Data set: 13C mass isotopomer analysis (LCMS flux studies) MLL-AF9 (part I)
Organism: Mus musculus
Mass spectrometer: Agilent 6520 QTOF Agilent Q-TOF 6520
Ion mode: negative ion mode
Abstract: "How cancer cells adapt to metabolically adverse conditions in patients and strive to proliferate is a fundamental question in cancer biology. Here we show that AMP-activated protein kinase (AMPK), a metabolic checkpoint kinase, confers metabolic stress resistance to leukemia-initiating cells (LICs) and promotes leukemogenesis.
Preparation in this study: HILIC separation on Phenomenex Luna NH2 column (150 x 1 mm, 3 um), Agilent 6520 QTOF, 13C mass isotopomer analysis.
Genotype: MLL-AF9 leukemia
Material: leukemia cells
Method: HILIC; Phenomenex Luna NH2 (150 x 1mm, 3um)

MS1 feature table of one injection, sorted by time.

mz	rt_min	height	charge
873.572	8.31	3.7e3	-
985.581	8.31	2.8e3	-
983.568	8.31	2.0e3	-
278.111	8.31	1.2e3	-
636.527	8.31	1.2e3	-
74.025	8.33	3.7e3	-
826.588	8.33	1.8e3	1
628.542	8.33	1.6e3	1
503.164	8.33	1.4e3	-
688.610	8.33	1.3e3	-
280.980	8.33	1.2e3	-
141.017	8.33	1.2e3	-
959.568	8.35	4.6e3	1
215.070	8.35	3.7e3	-
790.552	8.35	1.5e3	-
756.547	8.35	1.3e3	-
874.574	8.36	2.2e3	-
829.593	8.36	1.7e3	-
203.099	8.36	1.5e3	-
310.086	8.36	1.2e3	-
89.024	8.36	1.2e3	-
217.073	8.38	4.0e3	-
986.584	8.38	2.0e3	1
984.574	8.38	1.7e3	-
150.996	8.40	1.8e3	-
745.550	8.40	1.4e3	-
148.991	8.41	3.0e3	-
117.027	8.41	3.0e3	-
187.109	8.41	2.4e3	-
311.087	8.41	2.2e3	-
192.996	8.41	1.5e3	-
734.494	8.43	4.0e3	-
119.041	8.43	2.4e3	-
728.554	8.43	1.9e3	-
581.074	8.43	1.8e3	-
258.923	8.43	1.4e3	-
303.003	8.45	2.6e3	-
823.556	8.45	1.7e3	-
820.628	8.45	1.3e3	-
871.678	8.45	1.3e3	-
115.021	8.46	4.0e3	-
224.020	8.46	3.1e3	-
443.229	8.46	2.1e3	-
582.153	8.46	1.5e3	-
310.089	8.46	1.2e3	-
849.553	8.48	2.8e3	-
581.146	8.48	2.3e3	-
387.068	8.48	1.4e3	-
443.237	8.50	2.3e3	-
225.081	8.50	2.0e3	-
288.981	8.50	1.5e3	-
271.981	8.50	1.3e3	-
650.462	8.50	1.2e3	-
187.111	8.51	3.0e3	-
288.984	8.51	1.6e3	-
816.458	8.51	1.3e3	-
657.567	8.53	1.7e3	-
192.057	8.53	1.5e3	-
405.072	8.53	1.2e3	-
849.610	8.55	2.7e3	-
683.581	8.55	1.6e3	-
599.238	8.56	1.8e3	-
401.050	8.56	1.7e3	-
713.186	8.56	1.7e3	-
786.520	8.56	1.6e3	-
271.979	8.56	1.3e3	-
681.556	8.56	1.2e3	-
660.561	8.58	2.6e3	-
666.594	8.58	2.0e3	-
583.155	8.58	1.8e3	-
850.649	8.58	1.5e3	-
872.684	8.58	1.3e3	-
201.087	8.58	1.2e3	-
678.547	8.58	1.2e3	-
735.502	8.58	1.2e3	-
339.038	8.60	1.8e3	-
347.091	8.60	1.6e3	-
466.142	8.60	1.4e3	-
272.981	8.61	2.0e3	-
661.547	8.61	1.9e3	-
523.109	8.61	1.3e3	-
225.085	8.63	2.0e3	-
445.224	8.63	1.7e3	-
864.561	8.63	1.6e3	-
585.518	8.63	1.4e3	-
685.601	8.65	1.5e3	-
371.070	8.65	1.4e3	-
785.517	8.66	3.9e3	-
181.047	8.66	3.7e3	-
401.054	8.66	1.8e3	-
465.145	8.68	3.1e3	-
339.034	8.68	1.5e3	-
790.547	8.68	1.4e3	-
654.559	8.70	1.8e3	-
244.130	8.73	2.1e3	-
871.684	8.73	1.5e3	-
850.552	8.75	1.6e3	-
271.151	8.75	1.4e3	-
171.040	8.76	2.9e3	-
205.017	8.78	5.3e3	-
